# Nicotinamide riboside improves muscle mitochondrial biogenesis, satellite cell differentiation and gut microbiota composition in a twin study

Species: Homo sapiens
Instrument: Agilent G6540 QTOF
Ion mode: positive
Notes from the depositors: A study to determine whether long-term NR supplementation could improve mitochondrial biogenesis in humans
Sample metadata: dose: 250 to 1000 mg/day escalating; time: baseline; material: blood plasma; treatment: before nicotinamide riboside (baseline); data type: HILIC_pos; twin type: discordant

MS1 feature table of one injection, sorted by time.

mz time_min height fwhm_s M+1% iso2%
926.460 0.55 1.4e3 4 - -
205.098 0.55 1.3e3 4 - -
599.252 0.55 1.3e3 10 - -
678.330 0.55 1.2e3 6 - -
1014.505 0.55 1.2e3 5 - -
1098.534 0.55 1.0e3 2 - -
216.159 0.55 7.8e2 6 - -
1142.558 0.55 7.7e2 6 - -
337.143 0.55 6.3e2 7 - -
226.159 0.56 1.7e3 12 - -
239.082 0.56 1.5e3 2 - -
1158.587 0.56 1.4e3 2 - -
607.298 0.56 1.3e3 2 - -
1144.572 0.56 1.3e3 3 47 -
257.223 0.56 1.2e3 9 - -
1100.545 0.56 1.1e3 3 - -
59.060 0.56 1.0e3 3 - -
856.448 0.56 1.0e3 2 - -
956.471 0.56 7.9e2 6 - -
784.396 0.56 7.3e2 4 - -
123.098 0.57 1.4e3 13 - -
170.118 0.57 1.1e3 7 - -
203.064 0.58 1.3e3 6 - -
351.218 0.58 1.3e3 7 - -
391.285 0.58 1.1e3 10 - -
1288.646 0.58 7.8e2 3 - -
180.101 0.58 7.7e2 4 - -
615.489 0.58 7.3e2 7 - -
262.253 0.58 7.2e2 7 - -
688.517 0.58 6.8e2 4 - -
928.467 0.58 6.7e2 4 - -
770.381 0.58 6.3e2 4 - -
1230.613 0.58 5.5e2 2 - -
478.196 0.59 2.2e3 2 - -
532.296 0.59 1.1e3 2 - -
316.321 0.59 8.9e2 9 - -
199.132 0.59 8.3e2 4 - -
311.173 0.59 6.0e2 3 - -
347.313 0.59 4.7e2 6 - -
155.117 0.60 1.2e3 3 - -
442.233 0.60 9.4e2 6 - -
242.221 0.60 7.6e2 9 - -
309.298 0.60 6.1e2 7 - -
157.133 0.60 5.9e2 5 - -
224.127 0.60 5.7e2 5 - -
582.247 0.61 1.8e3 2 - -
331.128 0.61 1.6e3 4 - -
243.208 0.61 7.4e2 5 - -
140.107 0.62 2.1e3 2 - -
285.123 0.62 1.0e3 3 - -
109.076 0.62 9.2e2 10 - -
391.340 0.62 8.1e2 8 - -
505.320 0.62 8.1e2 3 - -
195.185 0.62 6.2e2 21 - -
289.292 0.62 5.9e2 2 - -
631.240 0.63 2.0e3 2 - -
282.280 0.63 1.2e3 12 - -
182.153 0.63 1.1e3 5 - -
699.406 0.63 9.8e2 3 - -
122.053 0.63 7.9e2 6 - -
114.056 0.63 7.3e2 4 - -
710.206 0.63 6.9e2 7 - -
417.238 0.63 6.6e2 4 - -
708.501 0.63 6.5e2 4 - -
213.195 0.63 5.7e2 5 - -
529.207 0.63 5.2e2 4 - -
372.275 0.63 4.8e2 5 - -
156.103 0.64 1.9e3 4 - -
647.236 0.64 1.4e3 6 45 -
540.496 0.64 1.2e3 2 - -
369.349 0.64 9.6e2 2 - -
229.198 0.64 8.5e2 2 - -
649.248 0.64 8.2e2 3 - -
659.510 0.64 6.3e2 4 - -
133.076 0.64 5.4e2 4 - -
902.699 0.65 1.9e3 2 - -
169.097 0.65 1.7e3 3 - -
900.682 0.65 1.5e3 2 - -
226.217 0.65 1.4e3 2 - -
600.252 0.65 1.0e3 4 - -
285.297 0.65 9.7e2 10 - -
195.148 0.65 6.7e2 3 - -
679.515 0.65 6.5e2 3 - -
843.605 0.66 1.4e3 2 - -
198.185 0.66 4.4e2 4 - -
184.170 0.67 7.6e2 3 - -
716.554 0.70 2.1e3 6 - -
422.327 0.71 2.1e3 2 - -
344.228 0.71 2.1e3 2 - -
322.180 0.71 2.0e3 3 - -
1486.090 0.71 2.0e3 2 - -
520.334 0.72 1.9e3 3 - -
850.591 0.72 1.3e3 5 - -
196.170 0.72 9.1e2 5 - -
738.541 0.72 9.0e2 4 - -
844.605 0.73 1.9e3 5 34 -
1482.089 0.73 1.3e3 2 87 98
872.560 0.73 1.2e3 17 45 -
874.574 0.73 1.1e3 14 - -
852.608 0.73 7.5e2 5 - -
836.545 0.74 1.9e3 5 - -
866.589 0.74 1.7e3 3 - -
464.388 0.74 1.6e3 2 - -
172.134 0.74 1.5e3 2 - -
864.573 0.74 1.0e3 3 68 -
213.098 0.74 9.2e2 5 - -
868.603 0.74 9.0e2 3 - -
1599.141 0.74 6.3e2 2 - -
1524.106 0.75 1.8e3 3 - -
848.565 0.75 1.5e3 7 61 -
266.223 0.75 8.9e2 18 - -
381.340 0.75 7.1e2 20 - -
868.531 0.75 6.4e2 6 - -
700.527 0.76 2.0e3 2 - -
789.547 0.76 1.3e3 6 - -
702.537 0.76 9.6e2 16 - -
1498.087 0.76 8.1e2 4 95 -
875.584 0.76 7.9e2 5 77 -
192.139 0.77 1.9e3 40 - -
738.510 0.77 1.7e3 2 - -
331.092 0.77 1.1e3 2 - -
412.308 0.77 9.9e2 2 - -
677.460 0.77 7.5e2 3 - -
363.310 0.77 7.1e2 24 - -
672.524 0.77 5.7e2 12 - -
532.440 0.78 1.4e3 17 - -
428.337 0.78 1.1e3 16 - -
847.550 0.78 9.7e2 8 - -
322.285 0.78 6.5e2 10 - -
853.543 0.78 6.2e2 9 - -
710.203 0.78 4.6e2 6 - -
139.050 0.79 2.1e3 3 - -
308.294 0.79 2.0e3 38 - -
227.175 0.79 1.7e3 6 - -
441.788 0.79 1.4e3 6 69 -
378.328 0.79 7.1e2 5 - -
719.554 0.79 6.5e2 6 - -
440.381 0.79 6.2e2 13 - -
131.163 0.79 5.7e2 9 - -
288.290 0.80 1.9e3 12 26 -
332.263 0.80 1.4e3 2 - -
882.579 0.80 1.1e3 6 - -
186.185 0.80 8.8e2 5 - -
230.176 0.80 7.8e2 13 - -
616.253 0.80 6.9e2 5 - -
617.257 0.80 6.0e2 4 - -
674.440 0.80 5.4e2 5 - -
1194.815 0.80 5.2e2 8 - -
155.117 0.80 4.7e2 4 - -
515.413 0.81 1.5e3 16 42 -
319.285 0.81 8.6e2 5 - -
175.096 0.81 6.4e2 9 - -
408.333 0.81 6.0e2 4 - -
662.439 0.81 6.0e2 2 - -
688.519 0.81 5.0e2 12 - -
157.140 0.81 4.9e2 5 - -
334.307 0.81 4.4e2 10 - -
636.424 0.82 1.2e3 6 - -
378.326 0.82 8.9e2 13 - -
728.554 0.82 6.1e2 5 - -
565.563 0.82 5.1e2 10 - -
384.348 0.83 1.8e3 17 - -
86.060 0.83 1.8e3 2 - -
633.255 0.83 1.8e3 6 - -
386.290 0.83 1.5e3 4 - -
148.112 0.83 9.4e2 16 - -
660.424 0.83 9.4e2 3 38 -
257.175 0.83 9.0e2 2 - -
470.382 0.83 7.5e2 4 - -
599.251 0.83 7.3e2 3 - -
109.077 0.83 6.4e2 5 - -
762.505 0.83 6.1e2 7 - -
898.577 0.83 4.5e2 10 - -
207.077 0.84 1.9e3 3 - -
244.191 0.84 1.7e3 18 25 -
146.061 0.84 1.3e3 4 - -
682.364 0.84 1.1e3 4 - -
333.300 0.84 9.3e2 13 - -
128.071 0.84 6.0e2 7 - -
384.273 0.84 4.9e2 5 - -
490.353 0.85 1.6e3 4 - -
870.547 0.85 1.3e3 10 68 -
250.181 0.85 7.4e2 3 - -
162.127 0.85 7.4e2 22 - -
213.196 0.85 6.4e2 7 - -
678.475 0.85 6.0e2 4 - -
214.181 0.85 6.0e2 7 - -
802.533 0.85 5.9e2 2 - -
223.117 0.86 2.0e3 2 - -
172.133 0.86 2.0e3 2 - -
199.131 0.86 1.2e3 7 - -
399.360 0.86 8.6e2 5 - -
634.258 0.86 7.4e2 5 - -
466.353 0.86 7.3e2 5 - -
718.565 0.86 6.7e2 5 - -
184.142 0.86 4.2e2 5 - -
143.118 0.87 1.1e3 23 - -
1358.826 0.87 1.1e3 4 75 57
182.155 0.87 4.6e2 2 - -
116.071 0.88 1.5e3 4 - -
138.092 0.88 1.5e3 4 - -
299.139 0.88 1.3e3 5 - -
444.367 0.88 1.2e3 4 - -
203.063 0.88 8.2e2 13 - -
256.175 0.88 7.3e2 6 - -
385.350 0.88 7.1e2 11 - -
340.352 0.88 6.1e2 11 - -
213.141 0.88 5.7e2 6 - -
462.316 0.88 5.5e2 6 - -
251.155 0.88 4.6e2 5 - -
620.392 0.88 3.9e2 4 - -
299.142 0.89 2.2e3 6 - -
364.341 0.89 2.0e3 19 - -
132.102 0.89 1.8e3 43 - -
226.159 0.89 1.6e3 30 - -
435.233 0.89 1.5e3 4 - -
102.091 0.89 1.1e3 3 - -
195.147 0.89 1.0e3 10 - -
181.133 0.89 9.5e2 18 - -
600.259 0.89 6.7e2 6 - -
428.380 0.89 5.8e2 12 - -
498.403 0.89 5.3e2 4 - -
352.319 0.89 4.2e2 7 - -
96.044 0.90 2.1e3 2 - -
336.217 0.90 1.1e3 3 - -
873.567 0.90 7.4e2 13 - -
167.056 0.90 6.0e2 6 - -
356.244 0.90 4.6e2 3 - -
125.089 0.90 4.5e2 4 - -
139.123 0.91 1.8e3 9 - -
803.606 0.91 1.5e3 4 54 -
827.695 0.91 1.2e3 4 59 -
440.340 0.91 1.0e3 3 - -
513.418 0.91 9.2e2 12 - -
835.666 0.91 8.7e2 5 - -
886.545 0.91 6.5e2 10 - -
825.678 0.91 5.3e2 6 75 -
831.635 0.91 5.3e2 4 - -
237.232 0.91 5.3e2 13 - -
755.360 0.91 5.1e2 4 - -
283.175 0.91 4.8e2 5 - -
371.328 0.92 2.1e3 4 - -
795.615 0.92 9.5e2 6 - -
453.343 0.92 7.8e2 8 - -
358.093 0.92 6.1e2 3 - -
196.145 0.92 4.4e2 5 - -
773.650 0.93 1.8e3 7 41 -
315.133 0.93 1.3e3 4 - -
707.598 0.93 1.3e3 5 - -
312.326 0.93 1.2e3 38 - -
777.587 0.93 9.8e2 6 - -
229.143 0.93 8.3e2 2 - -
123.097 0.93 7.1e2 9 - -
321.217 0.93 7.0e2 2 - -
837.550 0.93 6.6e2 4 - -
234.222 0.93 6.4e2 9 - -
172.097 0.93 6.1e2 14 - -
290.105 0.93 4.2e2 7 - -
347.318 0.93 3.8e2 4 - -
781.618 0.94 2.0e3 6 - -
105.954 0.94 1.6e3 17 - -
771.635 0.94 1.6e3 6 - -
537.536 0.94 1.2e3 18 - -
226.181 0.94 1.2e3 12 - -
166.122 0.94 1.1e3 6 - -
466.247 0.94 9.0e2 3 - -
243.135 0.94 7.6e2 16 - -
122.080 0.94 6.5e2 6 - -
497.176 0.94 6.3e2 3 - -
849.627 0.94 6.0e2 4 78 -
171.149 0.94 4.7e2 7 - -
422.346 0.94 4.7e2 8 - -
170.130 0.94 4.3e2 8 - -
810.530 0.94 4.1e2 6 - -
172.134 0.96 1.9e3 3 - -
833.649 0.96 1.1e3 6 - -
779.605 0.96 9.1e2 7 - -
594.376 0.96 7.8e2 5 - -
391.284 0.96 7.1e2 16 - -
136.049 0.96 6.7e2 4 - -
796.601 0.96 5.6e2 5 - -
802.682 0.96 5.4e2 7 - -
59.060 0.96 4.9e2 8 - -
72.044 0.96 4.1e2 5 - -
743.603 0.97 1.5e3 4 - -
451.164 0.97 1.1e3 5 - -
114.055 0.97 1.1e3 20 - -
242.222 0.97 7.8e2 24 - -
257.222 0.97 6.1e2 20 - -
325.200 0.97 4.9e2 6 - -
142.098 0.97 4.5e2 4 - -
462.323 0.97 3.8e2 9 - -
342.186 0.98 1.6e3 2 - -
330.229 0.98 1.2e3 2 - -
337.142 0.98 9.0e2 9 - -
538.538 0.98 8.2e2 12 - -
496.171 0.98 7.8e2 7 - -
753.589 0.99 1.7e3 4 37 -
301.119 0.99 1.5e3 16 - -
751.574 0.99 1.4e3 4 53 -
226.178 0.99 1.1e3 5 - -
744.596 0.99 1.0e3 4 - -
565.567 0.99 8.5e2 9 49 -
767.552 0.99 8.3e2 3 - -
229.199 0.99 6.8e2 15 - -
742.576 0.99 5.9e2 5 - -
289.295 0.99 4.5e2 11 - -
745.620 1.00 1.7e3 4 53 -
336.320 1.00 1.4e3 10 - -
678.563 1.00 8.0e2 5 - -
710.207 1.00 6.2e2 7 - -
584.264 1.00 5.4e2 4 - -
770.595 1.00 5.3e2 2 - -
694.463 1.00 5.2e2 4 - -
155.117 1.00 5.0e2 15 - -
208.169 1.00 4.5e2 9 - -
89.060 1.00 4.3e2 9 - -
358.092 1.00 3.9e2 3 - -
116.070 1.01 1.4e3 3 - -
410.290 1.01 1.1e3 3 - -
378.322 1.01 7.1e2 8 - -
372.345 1.01 4.7e2 3 - -
713.558 1.01 4.4e2 7 - -
100.112 1.02 6.9e2 4 - -
331.238 1.02 6.5e2 4 - -
251.185 1.02 5.8e2 10 - -
672.522 1.02 5.4e2 7 - -
590.451 1.02 3.9e2 4 - -
741.530 1.03 2.1e3 6 46 30
125.000 1.03 8.0e2 10 - -
724.544 1.03 7.3e2 7 - -
173.165 1.03 5.9e2 5 - -
740.519 1.03 5.0e2 9 - -
802.488 1.03 5.0e2 4 - -
178.160 1.03 4.3e2 7 - -
111.091 1.03 4.2e2 7 - -
384.275 1.04 1.9e3 4 27 -
1404.128 1.04 1.8e3 4 71 -
699.543 1.04 1.7e3 6 33 -
274.201 1.04 1.7e3 4 - -
666.433 1.04 9.8e2 5 - -
707.490 1.04 8.6e2 13 - -
1432.158 1.04 7.9e2 3 72 85
828.432 1.04 5.8e2 9 84 -
793.472 1.04 4.9e2 7 - -
774.579 1.04 4.6e2 4 - -
1461.146 1.04 4.0e2 5 - -
227.128 1.05 1.3e3 4 - -
779.537 1.05 6.2e2 5 - -
1402.113 1.05 5.6e2 4 71 -
102.066 1.05 4.6e2 2 - -
180.067 1.06 2.1e3 3 - -
723.541 1.06 1.3e3 6 - -
1392.122 1.06 5.1e2 3 - -
378.331 1.06 4.9e2 4 - -
418.207 1.07 1.2e3 4 - -
356.192 1.07 7.6e2 11 - -
227.157 1.07 6.6e2 4 - -
792.455 1.07 6.3e2 5 - -
1376.095 1.07 5.2e2 3 92 -
829.679 1.07 4.6e2 9 - -
830.438 1.07 4.2e2 7 - -
790.454 1.07 4.0e2 5 - -
346.137 1.07 3.8e2 4 - -
803.498 1.07 3.8e2 5 - -
687.543 1.08 1.9e3 6 54 -
739.515 1.08 1.3e3 6 - -
1378.109 1.08 8.1e2 3 80 44
398.374 1.08 8.1e2 12 - -
193.097 1.08 6.8e2 2 - -
352.321 1.08 4.8e2 6 - -
64.015 1.08 4.6e2 10 - -
137.115 1.08 4.3e2 5 - -
113.107 1.08 4.3e2 3 - -
116.106 1.08 3.8e2 4 - -
248.168 1.09 8.2e2 3 - -
713.500 1.09 7.4e2 5 - -
562.424 1.09 6.0e2 3 - -
90.935 1.09 5.1e2 15 - -
697.524 1.10 1.4e3 5 47 -
333.144 1.10 8.9e2 2 - -
370.247 1.10 7.8e2 3 - -
382.259 1.10 7.5e2 3 - -
322.285 1.10 6.8e2 14 - -
746.563 1.10 4.5e2 8 - -
171.149 1.10 4.5e2 18 - -
665.459 1.10 3.7e2 13 - -
377.188 1.11 1.2e3 4 - -
488.275 1.11 8.9e2 3 - -
659.511 1.11 7.9e2 10 - -
199.083 1.11 5.7e2 6 - -
394.317 1.11 4.8e2 7 - -
364.143 1.11 4.2e2 13 - -
186.124 1.11 3.7e2 4 - -
330.228 1.12 1.1e3 4 - -
472.301 1.12 8.4e2 4 - -
143.122 1.12 8.3e2 7 - -
195.149 1.12 7.9e2 6 - -
157.134 1.12 7.1e2 20 - -
123.098 1.12 6.0e2 4 - -
